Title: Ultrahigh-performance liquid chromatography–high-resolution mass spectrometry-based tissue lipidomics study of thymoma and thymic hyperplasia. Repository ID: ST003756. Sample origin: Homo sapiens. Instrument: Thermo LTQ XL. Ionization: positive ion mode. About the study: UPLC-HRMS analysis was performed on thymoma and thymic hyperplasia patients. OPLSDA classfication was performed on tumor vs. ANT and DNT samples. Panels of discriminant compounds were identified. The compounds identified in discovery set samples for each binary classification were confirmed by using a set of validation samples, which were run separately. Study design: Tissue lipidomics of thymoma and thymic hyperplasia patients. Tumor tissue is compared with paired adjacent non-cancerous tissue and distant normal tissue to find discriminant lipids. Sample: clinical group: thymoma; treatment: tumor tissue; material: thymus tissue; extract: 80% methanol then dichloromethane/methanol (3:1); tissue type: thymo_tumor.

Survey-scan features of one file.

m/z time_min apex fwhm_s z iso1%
538.517 7.79 5.8e3 15 - -
810.562 7.81 1.6e4 10 1 50
810.641 7.81 1.5e4 15 1 81
810.668 7.81 6.8e3 8 1 59
814.546 7.82 3.1e4 18 - -
609.593 7.82 8.2e3 26 - -
832.579 7.82 7.3e3 13 1 62
758.590 7.82 5.1e3 8 - -
589.547 7.84 1.1e4 38 - -
202.652 7.84 5.4e3 15 - -
811.645 7.86 7.7e3 12 - -
564.535 7.86 7.2e3 35 - -
692.557 7.87 4.9e4 13 1 37
743.603 7.87 5.3e3 11 - -
633.602 7.89 4.8e4 35 1 37
114.091 7.89 6.8e3 18 - -
815.549 7.89 6.0e3 12 - -
822.597 7.90 5.1e4 11 1 46
588.544 7.90 3.1e4 38 - -
774.600 7.90 1.6e4 9 1 38
660.638 7.90 1.2e4 58 - -
544.455 7.90 7.4e3 61 - -
437.344 7.90 6.8e3 33 - -
198.663 7.90 6.2e3 13 - -
857.597 7.90 5.4e3 20 - -
274.274 7.92 2.0e4 21 - -
716.556 7.92 1.4e4 18 1 50
710.569 7.92 7.7e3 11 1 67
103.111 7.94 2.3e4 72 - -
384.346 7.94 2.3e4 65 - -
429.404 7.95 5.3e4 37 1 19
563.532 7.95 3.5e4 41 - -
100.111 7.95 1.2e4 35 - -
840.561 7.95 1.0e4 23 - -
530.345 7.95 1.0e4 37 - -
682.538 7.95 5.9e3 15 1 61
460.267 7.95 5.5e3 56 - -
638.212 7.97 9.0e3 11 1 66
151.096 7.97 6.1e3 31 - -
115.122 7.99 3.3e4 29 - -
